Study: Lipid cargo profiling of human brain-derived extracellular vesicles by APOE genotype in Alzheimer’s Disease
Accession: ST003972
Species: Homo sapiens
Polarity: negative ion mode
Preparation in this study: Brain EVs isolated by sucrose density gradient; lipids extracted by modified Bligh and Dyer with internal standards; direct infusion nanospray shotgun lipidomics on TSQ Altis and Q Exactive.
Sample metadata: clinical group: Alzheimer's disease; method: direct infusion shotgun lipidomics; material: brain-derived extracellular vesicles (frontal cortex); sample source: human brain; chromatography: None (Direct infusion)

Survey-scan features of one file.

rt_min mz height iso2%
3.09 675.943 3.8e5 -
3.09 875.932 3.3e5 -
3.09 820.936 3.0e5 -
3.09 617.949 3.0e5 -
3.09 892.933 2.9e5 -
3.09 660.450 2.0e5 -
3.09 975.925 1.8e5 -
3.09 736.953 1.7e5 -
3.09 722.954 1.7e5 -
3.09 904.933 1.6e5 -
3.09 652.954 1.4e5 -
3.09 550.960 1.3e5 -
3.09 566.953 1.2e5 -
3.09 728.526 1.1e5 -
3.09 708.950 1.0e5 -
3.09 822.948 9.6e4 -
3.09 616.951 9.0e4 -
3.09 652.970 8.7e4 -
3.09 814.527 8.1e4 -
3.10 559.955 1.1e6 -
3.10 692.945 6.5e5 -
3.10 709.946 4.9e5 -
3.10 825.934 3.7e5 -
3.10 759.943 3.3e5 -
3.10 704.947 2.8e5 -
3.10 942.929 2.8e5 -
3.10 925.928 2.5e5 -
3.10 804.941 2.2e5 -
3.10 622.960 2.1e5 -
3.10 788.946 1.8e5 -
3.10 629.549 1.6e5 -
3.10 991.922 1.5e5 -
3.10 841.939 1.5e5 -
3.10 843.437 1.4e5 -
3.10 570.967 1.4e5 -
3.10 734.958 1.2e5 -
3.10 938.936 1.1e5 -
3.10 926.430 1.1e5 -
3.10 627.454 1.0e5 -
3.10 893.434 1.0e5 -
3.10 650.974 9.9e4 -
3.10 764.524 9.9e4 -
3.10 609.456 9.6e4 -
3.10 677.452 8.0e4 -
3.10 778.905 8.0e4 -
3.11 600.514 2.0e6 31
3.11 794.549 2.0e6 -
3.11 682.593 7.5e5 -
3.11 642.948 7.3e5 -
3.11 768.534 6.4e5 -
3.11 892.621 4.8e5 -
3.11 844.646 4.2e5 -
3.11 625.946 4.2e5 -
3.11 842.936 3.4e5 -
3.11 860.641 3.3e5 -
3.11 560.456 2.8e5 -
3.11 586.499 2.8e5 -
3.11 822.582 2.6e5 -
3.11 847.648 2.4e5 -
3.11 908.927 2.3e5 -
3.11 684.589 2.1e5 -
3.11 670.945 2.0e5 -
3.11 727.006 1.9e5 -
3.11 767.567 1.8e5 -
3.11 849.645 1.5e5 -
3.11 786.950 1.5e5 -
3.11 820.566 1.5e5 -
3.11 768.959 1.4e5 -
3.11 702.950 1.4e5 -
3.11 630.542 1.3e5 -
3.11 864.652 1.3e5 -
3.11 918.669 1.3e5 -
3.11 891.932 1.2e5 -
3.11 968.950 1.1e5 -
3.11 940.931 1.1e5 -
3.11 859.433 1.1e5 -
3.11 959.426 9.8e4 -
3.11 720.958 9.8e4 -
3.11 700.971 9.5e4 -
3.11 727.530 8.7e4 -
3.11 595.917 8.6e4 -
3.11 874.611 8.2e4 -
3.11 628.913 8.0e4 -
3.11 632.984 7.6e4 -
3.11 920.928 2.7e5 -
3.11 684.947 1.4e5 -
3.11 602.956 9.6e4 -
3.11 909.429 8.6e4 -
3.11 769.505 8.2e4 -
3.11 870.516 7.6e4 -
3.14 698.289 7.6e4 -
3.15 767.941 8.6e4 -
3.16 678.910 9.5e4 -
3.17 818.583 8.7e4 -
3.17 918.931 8.3e4 -
3.17 708.440 8.0e4 -
3.17 776.945 1.9e5 -
3.17 988.934 1.1e5 -
3.17 797.536 8.2e4 -
3.17 850.526 7.9e4 -
3.17 811.900 7.8e4 -
3.17 686.271 7.6e4 -
3.18 559.458 7.6e4 -
3.20 838.597 7.6e4 -
3.23 629.493 3.4e5 -
3.26 700.487 7.7e4 -
3.29 714.501 9.5e4 -
3.30 814.527 8.3e4 -
3.31 566.953 7.8e4 -
3.31 651.478 1.0e5 -
3.41 905.625 3.6e5 -
3.41 726.547 3.0e5 -
3.41 918.637 3.0e5 -
3.41 700.531 2.2e5 -
3.41 742.542 1.9e5 -
3.41 726.503 1.8e5 -
3.41 725.496 1.7e5 -
3.41 836.947 8.4e4 -
3.41 588.958 8.3e4 -
3.41 793.601 7.9e4 -
3.41 778.579 7.6e4 -
3.41 740.502 7.6e4 -
3.42 754.944 1.5e5 -
3.42 886.610 1.5e5 -
3.42 820.567 1.4e5 -
3.42 737.539 1.3e5 -
3.42 850.562 1.3e5 -
3.42 958.923 1.1e5 -
3.42 877.630 1.1e5 -
3.42 808.934 8.7e4 -
3.43 654.950 1.6e5 -
3.43 920.927 1.4e5 -
3.43 806.550 8.1e4 -
3.43 888.940 7.7e4 -
3.46 619.920 2.2e5 -
3.46 862.612 8.2e4 -
3.46 854.937 8.2e4 -
3.46 856.538 7.7e4 -
3.47 712.991 1.5e5 -
3.47 727.531 8.4e4 -
3.47 874.611 7.7e4 -
3.52 826.563 9.0e4 -
3.57 882.516 1.0e5 -
3.57 727.476 7.6e4 -
3.59 751.530 7.8e4 -
3.66 933.656 1.8e5 -
3.66 566.444 1.1e5 -
3.71 619.417 3.0e5 -
3.71 932.525 9.4e4 -
3.79 698.288 7.7e4 -
3.82 792.557 7.8e4 -
3.83 711.983 1.1e5 -
3.88 713.998 1.7e5 -
